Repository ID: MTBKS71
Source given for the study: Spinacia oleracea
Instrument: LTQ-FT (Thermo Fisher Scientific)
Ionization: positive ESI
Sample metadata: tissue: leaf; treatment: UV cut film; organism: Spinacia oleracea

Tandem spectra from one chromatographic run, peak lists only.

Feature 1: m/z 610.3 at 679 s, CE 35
peak_mz	rel. int.
448.2	999
397.2	997
398.2	277
449.2	248
577.3	220
195.1	176
436.2	125
365.1	122
368.1	120
236.2	106
578.3	91
366.2	64
224.1	42

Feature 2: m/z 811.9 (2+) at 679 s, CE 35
peak_mz	rel. int.
737.4	999
736.7	903
680.2	718
680.9	510
666.5	409
788.6	313
1165.5	297
1166.4	243
723.5	187
1222.5	182
722.7	156
1066.4	153
1223.4	125
1164.4	118
728.2	104
793.6	98
794.4	96
1067.6	81
1065.5	66
1167.5	62
308.1	57
995.5	53
789.4	52
1221.6	48
1224.5	45
1137.6	45
738.4	44
780.2	41

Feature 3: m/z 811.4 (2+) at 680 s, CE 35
peak_mz	rel. int.
736.6	999
680.0	734
737.5	197
1164.4	185
722.7	175
1165.5	152
681.0	146
666.5	135
788.1	115
793.6	103
665.9	90
1221.5	88
1222.5	84
1065.4	67
1066.4	65
727.9	56
788.9	46
723.5	44
994.3	42

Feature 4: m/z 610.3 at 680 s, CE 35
peak_mz	rel. int.
448.2	999
397.2	944
398.2	220
577.2	216
449.2	204
195.1	161
365.2	144
436.1	129
368.2	123
236.2	102
578.3	84
366.2	50

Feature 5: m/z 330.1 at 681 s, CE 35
peak_mz	rel. int.
168.1	999
150.1	495

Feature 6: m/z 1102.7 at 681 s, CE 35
peak_mz	rel. int.
666.2	999
665.2	660
1084.5	370
1044.2	268
648.3	238
486.2	156
485.2	147
834.4	118
647.3	117
608.4	92
607.2	83
971.3	66
633.2	62
339.2	59
537.2	58
860.4	58
746.2	58
893.6	51
835.3	48
892.3	46

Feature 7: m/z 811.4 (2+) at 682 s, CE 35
peak_mz	rel. int.
737.0	999
680.0	925
736.2	622
666.1	337
1164.4	266
1165.4	224
722.6	222
788.1	220
680.9	147
1221.5	142
1065.4	119
793.5	107
1222.5	103
727.9	90
1066.4	89
994.4	68
1166.5	65
788.9	61
666.9	59
723.4	56
792.8	50
1223.5	46
308.3	45

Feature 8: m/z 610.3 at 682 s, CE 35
peak_mz	rel. int.
448.2	999
397.2	964
449.2	246
398.3	239
577.2	231
195.1	177
365.2	136
436.2	119
368.2	117
578.3	104
236.2	97
366.3	47

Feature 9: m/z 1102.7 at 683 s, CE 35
peak_mz	rel. int.
666.2	999
665.3	700
1044.3	334
1084.5	300
648.3	257
486.2	187
339.2	137
893.3	132
485.2	127
647.5	119
892.1	109
608.3	68
834.2	57
391.1	46
536.3	45
505.2	44
607.3	44
971.3	42
392.2	42

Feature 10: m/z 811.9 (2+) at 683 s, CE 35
peak_mz	rel. int.
736.8	999
680.2	656
737.5	411
681.0	256
723.0	232
1165.5	221
666.2	210
1222.5	126
788.3	122
789.0	104
1166.5	94
1066.4	91
1164.5	90
793.5	87
666.9	77
1223.4	68
728.5	48
671.5	47
995.4	46
727.8	44
1065.5	44
1067.4	41
794.5	40

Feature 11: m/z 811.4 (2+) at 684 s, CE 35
peak_mz	rel. int.
736.5	999
680.4	389
679.8	363
1164.4	186
722.7	175
737.4	169
788.0	154
666.5	137
1165.5	118
665.8	111
1221.4	95
1065.4	91
1222.4	83
793.1	73
1066.4	61
793.9	57
727.7	49

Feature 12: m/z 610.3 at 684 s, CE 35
peak_mz	rel. int.
397.2	999
448.1	976
398.2	241
449.2	240
577.2	214
195.1	157
365.2	144
436.1	120
368.2	87
236.1	87
578.3	78
366.3	47

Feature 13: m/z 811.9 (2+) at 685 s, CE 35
peak_mz	rel. int.
736.8	999
737.5	980
680.1	696
680.8	418
1165.5	329
788.5	300
666.1	292
666.9	256
722.8	228
1166.5	191
681.4	177
723.5	149
1222.4	142
1164.4	130
1066.5	114
1223.4	107
793.6	99
1065.4	89
794.3	81
728.5	79
1067.5	78
1167.5	68
1221.4	67
727.9	60
995.4	55
789.5	54
724.1	54
308.2	47

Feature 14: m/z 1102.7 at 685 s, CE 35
peak_mz	rel. int.
666.2	999
665.3	643
1044.5	278
1084.5	241
648.3	216
486.3	182
485.4	178
647.3	120
893.3	102
608.3	94
487.3	89
607.2	77
892.2	75
339.1	63
504.2	62
835.4	51
372.4	45
875.4	41

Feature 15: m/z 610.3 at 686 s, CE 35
peak_mz	rel. int.
397.2	999
448.1	993
398.3	246
449.2	242
577.2	216
195.2	170
365.2	148
436.1	142
368.2	108
578.2	102
236.2	99
366.2	49

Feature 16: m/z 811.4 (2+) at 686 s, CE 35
peak_mz	rel. int.
736.6	999
680.0	700
1164.4	208
666.0	201
722.6	199
1165.5	167
737.4	167
680.9	148
788.5	106
1065.4	100
1221.5	93
1222.5	81
793.1	66
787.8	65
1166.4	56
1066.5	55
308.2	51
667.0	49
727.7	48
794.0	45

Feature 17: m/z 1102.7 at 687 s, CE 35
peak_mz	rel. int.
666.4	999
665.3	656
1084.6	280
1044.4	277
648.3	238
486.2	165
892.2	129
647.2	122
485.2	98
1083.9	95
893.3	93
487.1	61
608.3	60
339.3	60
632.9	59
746.3	57
505.2	49
373.3	49
1043.7	48
607.2	44
392.1	42

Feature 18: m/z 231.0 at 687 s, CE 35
peak_mz	rel. int.
212.2	999
214.2	454
213.1	426
127.4	340
190.0	256
146.8	237
161.3	229
118.0	160
195.3	154
182.2	126
158.9	115
201.2	97
185.1	86
187.4	75

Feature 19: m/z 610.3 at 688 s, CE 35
peak_mz	rel. int.
397.2	999
448.2	979
398.2	235
577.2	222
449.2	219
195.1	167
365.2	133
368.1	119
436.1	111
236.2	102
578.3	77
366.2	51

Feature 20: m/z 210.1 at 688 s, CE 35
peak_mz	rel. int.
192.9	999
175.0	63

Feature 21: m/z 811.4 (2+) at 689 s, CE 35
peak_mz	rel. int.
736.6	999
680.0	722
737.5	195
722.6	184
1164.4	180
680.8	160
1165.5	154
666.5	147
788.6	131
1221.5	118
665.8	112
1222.4	93
1065.4	83
1066.5	80
793.2	80
787.8	70
1166.5	58
727.6	49
994.4	46
794.0	42
723.4	41

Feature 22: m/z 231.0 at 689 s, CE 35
peak_mz	rel. int.
213.1	999
212.3	500
222.3	465
170.9	355
187.1	320
168.1	241
158.8	201
214.0	188
185.2	163
217.2	154
113.3	153
116.2	144
129.2	139
195.2	126
148.1	100
116.8	94
216.2	88
165.9	69
140.1	63
85.3	56

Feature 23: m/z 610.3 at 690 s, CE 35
peak_mz	rel. int.
448.1	999
397.2	917
449.1	271
398.3	226
577.3	204
195.1	176
365.2	124
436.0	122
368.2	113
578.3	86
236.1	79
224.2	41

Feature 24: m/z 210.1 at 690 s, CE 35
peak_mz	rel. int.
192.9	999
175.0	60

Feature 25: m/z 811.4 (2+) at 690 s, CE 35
peak_mz	rel. int.
736.6	999
680.1	752
666.0	263
737.6	232
1164.5	229
788.2	210
723.1	180
1165.5	173
681.1	151
1222.5	118
793.7	104
1221.5	83
1066.4	76
1065.4	65
722.3	63
727.7	55
1166.4	54
666.8	50
789.0	46
1223.5	43
308.2	42

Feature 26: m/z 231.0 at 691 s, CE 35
peak_mz	rel. int.
212.3	999
213.5	614
214.3	420
171.1	373
175.3	318
143.2	287
199.3	264
157.2	201
187.2	191
112.1	187
185.2	166
147.8	163
156.1	126
203.0	110
184.4	106
169.5	88
154.3	68
173.2	62
161.3	55
186.2	55
130.5	50
73.1	45
144.3	45
91.3	45

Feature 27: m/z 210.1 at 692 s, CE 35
peak_mz	rel. int.
192.9	999
175.0	64

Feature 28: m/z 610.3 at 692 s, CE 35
peak_mz	rel. int.
448.1	999
397.2	985
577.2	256
449.2	242
398.2	239
195.2	176
365.2	140
436.2	127
368.1	108
578.2	86
236.2	83
366.3	46

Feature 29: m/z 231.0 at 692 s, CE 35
peak_mz	rel. int.
187.0	999
213.2	791
116.3	545
184.5	241
161.3	212
158.2	209
132.3	189
185.3	179
156.4	172
159.0	169
200.2	159
202.4	159
70.0	152
149.3	149
214.1	149
127.3	119
152.9	89
199.2	80
110.1	79

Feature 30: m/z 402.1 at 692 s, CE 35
peak_mz	rel. int.
240.4	999
349.1	759
174.1	385
196.2	222
327.1	204
228.1	183
384.3	153
160.9	128
359.4	127
265.0	127
354.5	101
173.2	95
384.9	89
190.8	88
154.3	70
367.4	63
393.5	63
